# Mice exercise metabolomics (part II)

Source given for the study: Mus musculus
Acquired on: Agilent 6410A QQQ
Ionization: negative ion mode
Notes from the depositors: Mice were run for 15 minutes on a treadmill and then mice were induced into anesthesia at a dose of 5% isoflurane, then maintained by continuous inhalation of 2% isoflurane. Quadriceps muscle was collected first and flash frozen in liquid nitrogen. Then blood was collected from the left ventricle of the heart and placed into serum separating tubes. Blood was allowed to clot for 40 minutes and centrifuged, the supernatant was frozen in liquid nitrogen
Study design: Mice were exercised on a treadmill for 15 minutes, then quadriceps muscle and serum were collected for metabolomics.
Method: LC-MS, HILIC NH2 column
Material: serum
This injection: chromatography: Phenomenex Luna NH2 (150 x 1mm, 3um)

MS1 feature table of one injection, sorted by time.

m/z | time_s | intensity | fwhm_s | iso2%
180.990 | 91 | 1.0e3 | 9 | -
444.976 | 91 | 8.2e2 | 34 | -
211.066 | 92 | 1.1e3 | 41 | -
287.911 | 92 | 1.0e3 | 12 | -
195.035 | 92 | 8.4e2 | 14 | -
230.988 | 93 | 1.2e3 | 66 | -
211.063 | 95 | 9.5e2 | 21 | -
330.977 | 96 | 9.8e2 | 37 | -
623.573 | 96 | 8.5e2 | 9 | -
595.543 | 96 | 7.8e2 | 8 | -
418.077 | 96 | 7.8e2 | 47 | -
621.323 | 97 | 1.5e3 | 10 | 45
627.560 | 97 | 1.2e3 | 8 | -
372.307 | 98 | 1.8e3 | 7 | -
286.106 | 98 | 9.1e2 | 29 | -
649.076 | 98 | 8.7e2 | 88 | -
396.350 | 99 | 1.9e3 | 8 | -
235.184 | 99 | 1.1e3 | 71 | -
366.340 | 99 | 9.0e2 | 6 | -
241.221 | 100 | 8.3e2 | 17 | -
262.063 | 101 | 1.1e3 | 31 | -
418.080 | 102 | 8.8e2 | 7 | -
271.090 | 104 | 1.4e3 | 23 | -
809.453 | 104 | 1.3e3 | 7 | -
677.358 | 104 | 1.2e3 | 6 | -
433.181 | 104 | 1.0e3 | 10 | -
463.196 | 104 | 9.2e2 | 6 | -
211.068 | 104 | 8.9e2 | 22 | -
502.250 | 105 | 1.9e3 | 6 | -
431.179 | 105 | 1.7e3 | 9 | -
250.044 | 105 | 1.5e3 | 10 | -
253.019 | 105 | 1.5e3 | 10 | -
543.283 | 105 | 1.4e3 | 8 | -
415.179 | 105 | 1.4e3 | 10 | -
663.352 | 105 | 1.4e3 | 22 | -
372.138 | 105 | 1.3e3 | 10 | -
458.223 | 105 | 1.0e3 | 14 | -
465.167 | 105 | 1.0e3 | 9 | -
374.147 | 105 | 9.3e2 | 13 | -
361.186 | 105 | 8.8e2 | 9 | -
488.269 | 106 | 1.5e3 | 6 | -
527.281 | 106 | 1.2e3 | 9 | -
275.109 | 106 | 1.2e3 | 10 | -
432.178 | 106 | 9.9e2 | 13 | -
459.211 | 106 | 8.7e2 | 14 | -
360.143 | 106 | 8.5e2 | 12 | -
420.152 | 106 | 8.2e2 | 7 | -
468.248 | 106 | 8.1e2 | 9 | -
706.000 | 106 | 7.6e2 | 12 | -
549.275 | 106 | 7.6e2 | 7 | -
316.068 | 107 | 2.3e3 | 13 | -
263.061 | 107 | 2.2e3 | 10 | -
661.373 | 107 | 1.9e3 | 12 | -
545.289 | 107 | 1.4e3 | 11 | -
474.240 | 107 | 1.4e3 | 11 | -
423.100 | 107 | 1.3e3 | 6 | -
607.385 | 107 | 1.1e3 | 11 | -
415.187 | 107 | 1.0e3 | 8 | -
425.101 | 107 | 9.7e2 | 9 | -
447.267 | 107 | 9.3e2 | 17 | -
289.095 | 107 | 9.2e2 | 8 | -
262.067 | 107 | 9.0e2 | 7 | -
518.272 | 107 | 8.1e2 | 6 | -
544.295 | 107 | 8.0e2 | 8 | -
511.294 | 107 | 7.7e2 | 8 | -
329.097 | 108 | 1.9e3 | 15 | -
177.043 | 108 | 1.8e3 | 64 | -
635.358 | 108 | 1.7e3 | 14 | -
257.824 | 108 | 1.6e3 | 12 | -
333.110 | 108 | 1.5e3 | 13 | -
517.277 | 108 | 1.5e3 | 20 | -
261.136 | 108 | 1.0e3 | 16 | -
318.069 | 108 | 1.0e3 | 12 | -
689.359 | 108 | 8.8e2 | 12 | -
651.356 | 108 | 8.4e2 | 14 | -
389.129 | 109 | 2.1e3 | 12 | -
288.072 | 109 | 2.0e3 | 9 | -
486.254 | 109 | 1.9e3 | 10 | -
390.134 | 109 | 1.8e3 | 13 | -
529.291 | 109 | 1.7e3 | 18 | -
132.872 | 109 | 1.7e3 | 11 | -
250.988 | 109 | 1.6e3 | 8 | -
174.960 | 109 | 1.4e3 | 13 | -
277.058 | 109 | 1.2e3 | 12 | -
531.284 | 109 | 1.2e3 | 11 | -
458.230 | 109 | 1.1e3 | 14 | -
174.062 | 109 | 1.0e3 | 9 | -
287.918 | 109 | 8.6e2 | 8 | -
450.109 | 109 | 8.5e2 | 6 | -
530.304 | 109 | 7.9e2 | 7 | -
246.063 | 109 | 7.4e2 | 11 | -
288.915 | 110 | 2.2e3 | 15 | -
250.048 | 110 | 1.7e3 | 7 | -
209.939 | 110 | 1.6e3 | 11 | -
255.826 | 110 | 1.3e3 | 20 | -
304.067 | 110 | 1.3e3 | 13 | -
170.838 | 110 | 1.3e3 | 17 | -
271.093 | 110 | 1.3e3 | 8 | -
519.278 | 110 | 1.2e3 | 8 | -
422.119 | 110 | 1.2e3 | 12 | -
